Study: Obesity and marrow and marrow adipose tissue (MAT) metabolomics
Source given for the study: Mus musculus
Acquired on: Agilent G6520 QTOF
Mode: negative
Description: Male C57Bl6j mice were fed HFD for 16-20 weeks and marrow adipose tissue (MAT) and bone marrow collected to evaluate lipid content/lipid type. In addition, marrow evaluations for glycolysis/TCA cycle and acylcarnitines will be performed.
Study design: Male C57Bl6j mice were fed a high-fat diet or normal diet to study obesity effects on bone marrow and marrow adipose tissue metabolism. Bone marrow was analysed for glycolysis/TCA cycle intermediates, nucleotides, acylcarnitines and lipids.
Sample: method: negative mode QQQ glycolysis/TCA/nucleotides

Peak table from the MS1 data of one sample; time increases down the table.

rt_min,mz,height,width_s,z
18.07,434.295,6.0e2,18,-
18.09,235.922,5.9e2,9,-
18.09,605.345,4.6e2,33,-
18.09,727.360,4.3e2,16,-
18.09,332.915,4.2e2,9,-
18.09,269.939,4.2e2,11,-
18.10,663.344,5.0e2,30,-
18.10,471.261,4.6e2,11,-
18.12,491.273,5.9e2,33,-
18.12,257.820,5.8e2,21,-
18.12,299.821,5.5e2,22,-
18.12,416.268,4.0e2,13,-
18.12,664.339,4.0e2,26,-
18.12,390.251,3.8e2,8,-
18.14,315.043,4.2e2,13,-
18.15,297.820,6.9e2,7,-
18.15,233.059,5.8e2,9,-
18.15,255.823,5.8e2,54,-
18.15,395.874,3.9e2,5,-
18.17,313.058,7.8e2,10,-
18.17,445.242,6.4e2,25,-
18.17,291.089,6.1e2,23,-
18.17,227.201,6.0e2,15,-
18.17,341.031,4.8e2,22,-
18.17,241.219,4.6e2,7,-
18.17,288.068,4.3e2,13,-
18.17,697.348,4.2e2,47,-
18.18,306.075,7.9e2,39,-
18.18,477.266,6.7e2,21,-
18.18,402.996,5.7e2,14,-
18.18,368.892,5.2e2,12,-
18.20,335.906,7.4e2,11,-
18.20,338.898,5.5e2,6,-
18.20,579.333,5.4e2,25,-
18.20,397.870,4.3e2,15,-
18.20,527.276,4.2e2,12,-
18.22,314.907,7.9e2,61,-
18.22,532.317,5.4e2,42,-
18.22,390.257,5.0e2,16,-
18.22,172.835,4.6e2,9,-
18.23,419.210,6.8e2,6,-
18.23,447.270,5.5e2,8,-
18.23,727.363,4.7e2,13,-
18.23,316.065,4.2e2,13,-
18.25,257.928,7.4e2,10,-
18.25,499.276,6.6e2,14,-
18.25,430.840,4.5e2,9,-
18.25,514.292,3.9e2,22,-
18.27,168.989,6.5e2,12,-
18.27,544.299,4.2e2,16,-
18.27,395.868,4.0e2,5,-
18.27,398.859,3.7e2,8,-
18.28,434.302,5.5e2,9,-
18.28,605.344,4.2e2,7,-
18.28,329.024,3.9e2,7,-
18.30,464.273,5.1e2,5,-
18.30,265.148,3.7e2,11,-
18.30,332.919,3.7e2,17,-
18.32,402.994,7.3e2,10,-
18.32,388.133,6.2e2,44,-
18.32,250.976,5.5e2,9,-
18.33,119.034,7.7e2,34,-
18.33,673.349,4.9e2,8,-
18.33,490.802,4.5e2,17,-
18.35,531.300,4.7e2,9,-
18.35,528.297,4.3e2,12,-
18.37,486.256,7.0e2,6,-
18.37,418.231,6.9e2,37,-
18.37,347.089,4.5e2,12,-
18.38,272.889,5.6e2,6,-
18.38,474.254,5.3e2,20,-
18.38,155.947,4.4e2,29,-
18.38,259.920,3.9e2,9,-
18.40,421.038,8.4e2,9,-
18.40,130.087,5.0e2,22,-
18.40,282.251,4.8e2,22,-
18.40,416.269,4.3e2,9,-
18.40,328.957,3.9e2,12,-
18.42,313.907,5.9e2,9,-
18.42,661.375,4.4e2,15,-
18.43,309.100,8.0e2,32,-
18.43,491.271,6.7e2,79,-
18.43,346.063,4.7e2,5,-
18.43,605.350,4.3e2,9,-
18.45,502.267,7.3e2,43,-
18.45,272.883,6.4e2,9,-
18.45,516.297,4.0e2,14,-
18.47,471.254,4.3e2,9,-
18.47,611.141,4.2e2,8,-
18.47,176.049,4.2e2,7,-
18.47,358.155,3.9e2,36,-
18.48,335.905,8.0e2,6,-
18.48,367.889,6.5e2,16,-
18.48,534.810,5.2e2,73,-
18.50,290.910,7.8e2,24,-
18.50,486.259,7.1e2,24,-
18.50,253.217,5.8e2,21,-
18.50,419.212,5.7e2,11,-
18.50,663.354,4.2e2,13,-
18.50,325.177,4.0e2,12,-
18.52,194.906,8.2e2,60,-
18.52,372.868,7.2e2,36,-
18.52,449.292,6.3e2,59,-
18.52,464.271,5.7e2,34,-
18.52,329.092,5.0e2,29,-
18.52,527.279,4.5e2,13,-
18.52,435.285,4.0e2,10,-
18.53,288.069,4.0e2,15,-
18.55,371.870,6.2e2,47,-
18.55,579.328,5.5e2,27,-
18.55,227.202,5.4e2,10,-
18.55,440.872,5.1e2,49,-
18.55,170.834,4.9e2,17,-
18.55,447.269,4.5e2,14,-
18.55,395.871,4.4e2,23,-
18.55,420.219,4.3e2,7,-
18.55,211.931,4.0e2,11,-
18.57,112.937,7.1e2,10,-
18.57,499.282,6.2e2,11,-
18.58,233.060,5.8e2,20,-
18.58,240.870,5.4e2,8,-
18.58,299.821,4.2e2,14,-
18.58,471.263,4.1e2,7,-
18.58,519.279,4.0e2,4,-
18.60,250.980,5.5e2,11,-
18.60,316.060,4.1e2,13,-
18.60,360.139,4.0e2,14,-
18.60,248.046,3.9e2,17,-
18.62,136.892,5.0e2,14,-
18.62,156.947,4.5e2,20,-
18.63,291.088,7.1e2,10,-
18.63,517.279,6.7e2,14,-
18.63,212.926,5.0e2,9,-
18.65,444.867,5.3e2,34,-
18.67,214.913,5.8e2,20,-
18.67,471.257,5.7e2,15,-
18.67,546.318,5.1e2,26,-
18.67,347.086,4.9e2,21,-
18.68,372.864,6.5e2,11,-
18.68,341.033,4.9e2,19,-
18.68,534.811,4.8e2,17,-
18.68,401.199,4.3e2,11,-
18.68,390.253,4.0e2,22,-
18.70,257.927,7.7e2,24,-
18.70,499.272,6.5e2,8,-
18.70,259.922,6.4e2,24,-
18.70,408.281,4.6e2,51,-
18.70,435.280,4.5e2,17,-
18.70,209.064,3.8e2,21,-
18.72,257.820,4.7e2,15,-
18.72,605.339,4.0e2,10,-
18.73,270.901,8.0e2,14,-
18.73,430.836,6.4e2,57,-
18.73,291.087,6.2e2,20,-
18.73,460.230,5.9e2,17,-
18.73,419.217,5.5e2,10,-
18.73,297.823,5.1e2,24,-
18.73,683.343,4.0e2,7,-
18.75,116.072,7.7e2,123,-
18.75,671.337,7.2e2,24,-
18.75,472.254,5.1e2,5,-
18.77,332.919,4.1e2,6,-
18.78,402.996,6.1e2,72,-
18.80,119.034,7.4e2,25,-
18.80,532.318,6.8e2,30,-
18.80,306.076,6.4e2,30,-
18.80,499.282,6.2e2,14,-
18.80,212.932,5.0e2,16,-
18.80,372.137,4.2e2,12,-
18.82,477.265,6.1e2,33,-
18.82,253.018,5.6e2,24,-
18.82,372.869,5.0e2,15,-
18.83,367.886,7.7e2,21,-
18.83,326.022,6.3e2,16,-
18.83,250.977,6.3e2,13,-
18.83,253.220,4.5e2,13,-
18.83,591.339,4.1e2,11,-
18.83,581.361,3.7e2,15,-
18.83,235.920,3.7e2,7,-
18.85,412.826,7.8e2,57,-
18.85,314.906,6.6e2,50,-
18.85,419.212,5.4e2,14,-
18.85,445.244,5.1e2,24,-
18.85,527.277,4.7e2,30,-
18.85,331.103,4.0e2,4,-
18.86,257.928,8.4e2,13,-
18.86,472.250,7.9e2,37,-
18.88,211.931,5.1e2,25,-
18.88,395.866,5.0e2,10,-
18.90,316.064,4.9e2,12,-
18.90,421.220,4.8e2,26,-
18.90,514.290,4.5e2,25,-
18.91,371.871,6.6e2,15,-
18.91,531.303,5.7e2,14,-
18.91,227.201,4.5e2,32,-
18.91,255.826,4.2e2,12,-
18.93,434.299,6.6e2,20,-
18.93,661.369,4.7e2,9,-
18.93,546.321,4.0e2,4,-
18.93,456.833,3.9e2,29,-
